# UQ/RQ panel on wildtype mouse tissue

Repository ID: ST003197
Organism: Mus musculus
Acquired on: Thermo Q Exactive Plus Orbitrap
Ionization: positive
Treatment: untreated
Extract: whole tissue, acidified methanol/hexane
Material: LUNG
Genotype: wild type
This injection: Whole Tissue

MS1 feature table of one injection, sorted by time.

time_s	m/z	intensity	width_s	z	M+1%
383	601.515	1.8e4	16	-	-
383	949.663	1.7e4	10	-	-
383	714.444	1.6e4	51	-	-
383	813.626	1.6e4	14	-	-
383	767.526	1.3e4	20	-	-
383	788.596	1.5e4	11	-	-
383	953.725	1.3e4	6	-	-
384	840.667	1.6e4	12	-	-
384	787.588	1.5e4	20	-	-
384	853.739	2.2e4	4	-	-
384	792.569	1.4e4	8	-	-
385	864.627	1.6e4	42	-	-
385	710.501	1.3e4	7	-	-
385	797.543	1.3e4	12	-	-
386	957.746	2.0e4	4	-	-
386	723.499	1.9e4	12	-	-
386	698.656	1.7e4	9	-	-
386	916.698	1.7e4	7	-	-
386	707.468	1.3e4	7	-	-
386	941.733	3.5e4	7	1	47
386	880.617	3.2e4	7	-	-
386	915.706	3.2e4	10	-	-
386	865.687	3.1e4	10	-	-
386	679.475	2.4e4	12	-	-
386	951.819	2.4e4	18	-	-
386	670.430	2.4e4	4	-	-
386	887.701	2.4e4	11	-	-
386	743.421	2.2e4	10	-	-
386	626.589	2.2e4	11	-	-
386	940.745	2.0e4	8	-	-
386	683.376	1.8e4	15	-	-
386	902.698	1.6e4	9	-	-
386	787.596	1.5e4	8	-	-
386	855.628	1.5e4	2	-	-
386	702.412	1.3e4	24	-	-
386	786.592	1.3e4	21	-	-
387	948.741	2.0e4	5	-	-
388	918.709	3.5e4	22	-	-
388	950.838	3.4e4	19	-	-
388	863.619	2.9e4	37	-	-
388	866.710	1.9e4	4	-	-
388	681.494	1.7e4	19	-	-
388	959.731	1.5e4	6	-	-
389	658.510	2.2e4	60	-	-
389	858.663	2.1e4	4	-	-
389	625.515	1.6e4	7	-	-
389	987.713	1.3e4	8	1	78
389	963.719	1.3e4	7	-	-
390	923.782	2.7e4	15	-	-
391	670.425	2.2e4	27	-	-
391	799.564	1.9e4	9	-	-
391	942.719	1.7e4	6	-	-
391	813.613	1.4e4	7	-	-
391	981.799	1.4e4	9	1	97
391	737.554	2.6e4	16	-	-
391	915.698	2.6e4	13	-	-
391	900.815	2.5e4	4	-	-
391	944.724	2.3e4	16	-	-
391	997.763	1.6e4	14	1	57
391	940.742	1.5e4	3	-	-
392	693.467	2.3e4	8	1	25
392	870.731	2.1e4	6	1	84
392	760.577	1.8e4	29	-	-
392	751.506	1.8e4	22	-	-
392	811.577	1.6e4	14	-	-
392	923.631	1.6e4	7	-	-
392	626.590	1.4e4	18	-	-
392	616.588	2.0e4	25	-	-
392	949.672	1.9e4	3	-	-
392	785.575	1.6e4	11	-	-
392	830.636	1.4e4	12	-	-
393	951.641	1.8e4	13	-	-
394	861.767	3.1e4	4	1	45
394	857.672	2.7e4	10	-	-
394	887.788	1.9e4	3	1	62
394	793.564	1.6e4	34	-	-
394	861.616	1.3e4	7	-	-
395	636.591	2.1e4	17	-	-
395	944.709	1.8e4	6	-	-
395	902.704	1.7e4	4	-	-
395	683.637	1.4e4	27	-	-
395	801.616	1.4e4	4	-	-
395	615.587	3.6e4	25	-	-
395	834.755	2.8e4	6	1	58
396	681.486	1.9e4	7	-	-
396	796.521	1.7e4	5	-	-
396	683.436	1.6e4	10	-	-
397	949.682	1.9e4	3	-	-
397	914.743	1.8e4	2	-	-
397	837.585	1.6e4	19	-	-
397	905.606	1.6e4	6	-	-
397	830.664	1.6e4	4	-	-
397	957.769	1.4e4	5	-	-
398	880.614	3.3e4	4	-	-
398	636.585	2.7e4	5	-	-
398	731.410	2.3e4	47	-	-
398	652.630	1.9e4	9	1	48
398	927.710	1.8e4	5	-	-
398	635.450	1.7e4	4	-	-
398	802.593	1.5e4	34	-	-
399	716.557	1.8e4	88	1	47
399	750.525	1.7e4	23	-	-
399	959.737	1.5e4	7	-	-
399	792.565	1.5e4	38	-	-
399	796.542	1.3e4	9	-	-
399	682.638	3.5e4	23	-	-
399	659.513	1.3e4	86	-	-
400	649.429	2.4e4	8	-	-
400	973.755	2.4e4	12	1	59
400	693.457	2.0e4	4	-	-
400	858.655	1.8e4	6	-	-
400	747.519	1.8e4	11	-	-
400	673.494	1.6e4	6	1	64
400	965.716	1.4e4	8	-	-
400	846.621	1.3e4	33	-	-
401	845.615	1.5e4	18	-	-
401	760.576	1.4e4	36	-	-
402	737.542	2.3e4	4	-	-
402	857.649	1.5e4	4	-	-
402	751.517	1.4e4	14	-	-
402	868.715	2.4e4	5	-	-
402	963.715	2.1e4	15	1	79
402	941.745	2.1e4	10	-	-
402	940.254	1.8e4	9	2	144
402	845.612	1.4e4	7	-	-
402	840.668	1.4e4	6	-	-
403	899.765	3.2e4	3	-	-
403	926.800	2.9e4	14	-	-
403	932.786	2.7e4	6	-	-
403	753.499	2.3e4	36	1	36
403	614.493	1.8e4	6	-	-
403	642.511	1.6e4	20	-	-
403	775.447	1.5e4	20	-	-
403	621.431	3.3e4	18	-	-
403	679.475	2.8e4	36	-	-
403	677.470	2.3e4	28	-	-
404	649.439	3.1e4	13	-	-
404	940.763	2.7e4	7	-	-
404	693.468	2.1e4	5	-	-
404	887.696	1.4e4	7	-	-
405	723.507	1.8e4	16	-	-
405	927.247	1.7e4	12	1	83
405	651.438	1.7e4	22	-	-
405	704.513	1.4e4	103	-	-
405	639.414	1.3e4	10	-	-
406	767.529	1.3e4	41	-	-
407	877.814	3.2e4	6	-	-
407	967.653	1.9e4	17	-	-
407	882.743	1.9e4	9	-	-
407	775.433	1.6e4	8	-	-
407	873.725	1.5e4	4	-	-
408	927.722	2.4e4	6	-	-
408	914.239	1.8e4	12	1	59
408	854.172	1.5e4	12	-	-
408	702.531	1.4e4	67	-	-
409	652.444	1.7e4	14	-	-
410	907.657	1.9e4	4	-	-
410	614.482	1.6e4	2	-	-
411	855.171	1.6e4	9	1	63
412	820.596	1.8e4	17	-	-
412	902.811	1.7e4	4	-	-
412	666.456	1.5e4	17	-	-
412	872.709	3.5e4	11	-	-
412	801.604	2.3e4	43	-	-
412	951.676	2.2e4	10	-	-
412	861.628	2.2e4	5	-	-
412	814.643	2.1e4	14	-	-
412	853.176	2.0e4	11	-	-
412	776.575	1.9e4	130	-	-
412	743.435	1.7e4	73	-	-
412	864.619	1.6e4	3	-	-
412	969.715	1.3e4	5	-	-
413	914.736	3.8e4	13	-	-
413	938.720	3.3e4	25	-	-
413	649.436	3.1e4	18	-	-
413	775.432	2.2e4	4	-	-
413	927.699	2.1e4	4	1	91
413	818.475	2.1e4	12	-	-
413	693.460	2.0e4	17	-	-
413	770.616	2.0e4	7	-	-
413	881.634	1.9e4	4	-	-
413	866.699	1.9e4	9	-	-
413	953.694	1.9e4	7	-	-
413	840.680	1.7e4	7	-	-
413	785.577	1.7e4	14	-	-
413	788.604	1.5e4	48	-	-
413	787.579	1.5e4	5	-	-
413	971.751	1.5e4	4	-	-
413	901.227	1.4e4	8	1	63
413	631.551	1.4e4	10	-	-
413	942.723	1.3e4	10	-	-
413	747.526	1.9e4	22	-	-
414	915.718	2.7e4	13	-	-
414	658.504	1.8e4	5	-	-
414	916.699	1.5e4	6	-	-
415	887.727	2.6e4	7	-	-
415	839.660	1.6e4	15	-	-
415	857.654	2.0e4	9	-	-
415	614.480	1.5e4	9	-	-
415	811.574	1.4e4	13	-	-
416	882.662	3.0e4	22	-	-
416	647.474	2.4e4	28	-	-
416	818.449	2.0e4	5	-	-
416	686.539	1.6e4	161	-	-
417	642.517	1.5e4	3	-	-
418	945.740	2.2e4	6	-	-
418	957.806	2.2e4	7	-	-
418	723.511	1.5e4	5	-	-
418	957.798	2.3e4	9	1	90
419	633.457	1.5e4	6	-	-
419	887.705	2.5e4	6	-	-
419	647.462	1.8e4	4	-	-
419	650.442	1.3e4	14	-	-
420	880.770	3.6e4	10	-	-
420	841.685	2.3e4	6	-	-
420	705.509	1.5e4	12	-	-
420	952.834	1.4e4	6	-	-
421	843.703	3.2e4	10	-	-
421	973.765	2.5e4	14	1	76
421	701.406	2.2e4	15	-	-
421	889.657	2.0e4	39	-	-
421	813.619	1.8e4	12	-	-
421	967.661	1.7e4	7	-	-
421	940.756	1.7e4	12	-	-
421	814.655	1.7e4	17	-	-
421	993.676	1.4e4	13	-	-
421	892.694	2.5e4	45	-	-
421	699.399	2.2e4	19	-	-
421	941.715	2.0e4	11	-	-
421	944.720	1.6e4	22	-	-
421	926.818	1.5e4	15	-	-
421	902.681	1.3e4	10	-	-
422	801.606	2.2e4	15	-	-
422	927.677	2.0e4	9	-	-
422	899.695	1.9e4	10	-	-
422	842.677	1.8e4	16	-	-
422	840.665	1.8e4	17	-	-
423	945.730	2.1e4	31	1	79
423	915.675	2.0e4	7	-	-
423	785.585	1.6e4	12	1	68
423	839.631	1.4e4	7	-	-
423	677.472	1.9e4	10	-	-
423	723.501	1.6e4	20	-	-
423	810.559	1.5e4	23	-	-
423	648.466	1.4e4	34	-	-
424	888.819	3.1e4	9	-	-
424	934.692	2.6e4	7	-	-
424	879.744	3.5e4	9	-	-
424	929.715	1.9e4	13	-	-
424	747.532	1.6e4	10	-	-
424	813.604	1.5e4	3	-	-
424	955.736	1.3e4	2	-	-
425	953.708	2.0e4	11	-	-
425	748.537	1.4e4	10	-	-
426	621.439	3.0e4	14	-	-
426	942.731	1.3e4	9	-	-
426	892.701	2.5e4	8	-	-
426	879.610	2.5e4	10	-	-
426	949.662	1.7e4	4	1	66
426	666.464	1.6e4	13	-	-
426	902.695	1.6e4	7	-	-
426	775.448	1.5e4	34	-	-
426	793.563	1.5e4	10	-	-
426	954.727	1.3e4	8	-	-
427	862.780	2.9e4	9	1	73
427	951.688	2.8e4	10	1	67
427	647.473	2.0e4	25	-	-
428	614.490	1.8e4	46	-	-
428	610.184	1.4e4	27	-	-
428	748.546	1.4e4	9	-	-
428	886.703	3.4e4	20	-	-
428	841.713	3.0e4	3	-	-
428	881.651	3.0e4	17	-	-
428	927.705	2.7e4	10	-	-
428	915.695	2.4e4	7	1	46
428	681.487	2.2e4	17	-	-
428	941.726	2.2e4	12	-	-
428	926.673	1.9e4	7	-	-
428	859.709	1.9e4	6	-	-
428	839.648	1.6e4	13	-	-
428	900.802	1.5e4	6	-	-
428	675.500	1.3e4	10	-	-
429	925.694	3.0e4	7	-	-
429	649.431	2.7e4	7	-	-
429	863.638	2.3e4	5	-	-
429	785.573	2.2e4	4	-	-
429	658.512	1.8e4	27	-	-
429	818.475	1.8e4	15	-	-
429	723.503	1.8e4	17	-	-
429	856.655	1.5e4	22	-	-
429	639.348	1.5e4	15	-	-
429	727.458	1.5e4	23	-	-
429	749.532	1.3e4	45	-	-
429	737.555	2.6e4	23	-	-
429	842.732	2.0e4	4	-	-
429	701.398	1.8e4	12	-	-
429	702.537	1.6e4	5	-	-
431	907.648	3.6e4	5	-	-
431	914.729	1.9e4	12	-	-
431	837.591	1.7e4	12	-	-
431	813.625	1.5e4	15	-	-
431	693.467	1.7e4	26	-	-
431	635.459	1.7e4	7	-	-
431	853.725	1.7e4	5	-	-
431	929.689	1.3e4	4	-	-
432	626.672	2.4e4	11	-	-
432	857.675	2.8e4	4	-	-
432	933.663	2.4e4	4	-	-
432	946.725	1.4e4	6	-	-
434	757.452	1.9e4	22	-	-
434	842.681	1.5e4	11	-	-
434	953.711	1.5e4	10	-	-
434	649.442	2.4e4	25	-	-
434	865.685	2.2e4	9	-	-
434	943.726	2.0e4	9	-	-
434	855.633	1.7e4	14	-	-
434	759.568	1.5e4	23	-	-
434	701.411	1.4e4	6	1	51
435	621.427	2.5e4	6	-	-
435	928.834	2.1e4	3	-	-
435	992.748	1.4e4	9	-	-
435	810.564	1.4e4	26	-	-
435	965.728	2.1e4	24	-	-
435	793.560	1.6e4	4	-	-
435	966.743	1.3e4	3	-	-
436	605.529	1.8e4	26	-	-
436	955.791	1.7e4	4	2	62
436	702.540	1.5e4	3	-	-
436	639.412	1.4e4	12	-	-
437	642.510	1.9e4	39	-	-
437	635.466	1.6e4	4	-	-
437	955.276	1.3e4	6	1	80
438	941.756	2.4e4	6	-	-
438	927.721	2.1e4	6	-	-
438	757.589	1.5e4	10	-	-
439	677.470	3.1e4	16	-	-
439	687.395	2.7e4	6	-	-
439	905.640	2.5e4	23	-	-
439	731.424	2.3e4	7	1	25
439	858.669	2.1e4	14	-	-
439	814.649	1.9e4	2	-	-
439	934.827	2.3e4	4	-	-
439	942.273	1.7e4	10	1	63
440	652.448	3.0e4	22	-	-
440	905.827	1.4e4	6	-	-
440	846.622	1.5e4	25	1	84
441	865.674	1.6e4	6	-	-
442	942.768	2.1e4	12	-	-
442	801.602	2.1e4	8	-	-
442	732.557	1.5e4	4	-	-
442	830.635	1.4e4	33	-	-
442	785.588	1.3e4	12	-	-
442	621.437	3.3e4	15	-	-
443	879.592	3.0e4	23	-	-
443	951.669	2.1e4	4	-	-
443	653.455	1.7e4	16	-	-
443	751.505	1.7e4	9	-	-
443	827.622	1.5e4	5	-	-
444	658.517	1.7e4	7	-	-
445	651.454	2.6e4	15	-	-
445	931.679	2.1e4	11	-	-
445	688.529	2.1e4	5	-	-
445	753.502	1.8e4	57	-	-
445	820.599	1.6e4	36	-	-
445	906.641	1.6e4	14	-	-
445	637.395	1.5e4	26	-	-
445	760.576	1.4e4	38	-	-
445	929.266	1.3e4	18	-	-
445	883.683	3.4e4	4	-	-
445	619.425	2.4e4	14	-	-
445	845.617	1.9e4	27	-	-
445	817.615	1.8e4	17	-	-
445	814.660	1.8e4	7	-	-
445	889.645	1.7e4	20	-	-
445	952.698	1.5e4	22	-	-
445	723.499	1.5e4	7	1	41
445	770.615	1.4e4	25	-	-
446	857.770	3.7e4	4	-	-
446	904.851	2.1e4	3	-	-
446	635.461	1.8e4	10	-	-
447	880.601	2.2e4	9	-	-
447	732.550	2.2e4	28	-	-
447	647.479	1.9e4	7	-	-
447	852.812	1.6e4	4	-	-
447	966.739	1.5e4	12	-	-
447	667.459	1.4e4	18	-	-
447	944.718	1.3e4	15	-	-
448	633.449	1.4e4	38	-	-
448	836.568	1.7e4	14	-	-
448	660.493	1.5e4	67	-	-
448	945.721	1.4e4	7	-	-
449	857.752	2.4e4	10	-	-
449	916.259	1.7e4	10	1	55
449	759.575	1.4e4	8	-	-
450	915.715	3.4e4	28	-	-
450	747.524	2.5e4	37	-	-
450	799.577	2.0e4	36	-	-
450	757.448	1.9e4	51	-	-
450	813.616	1.8e4	24	-	-
450	675.498	1.4e4	24	-	-
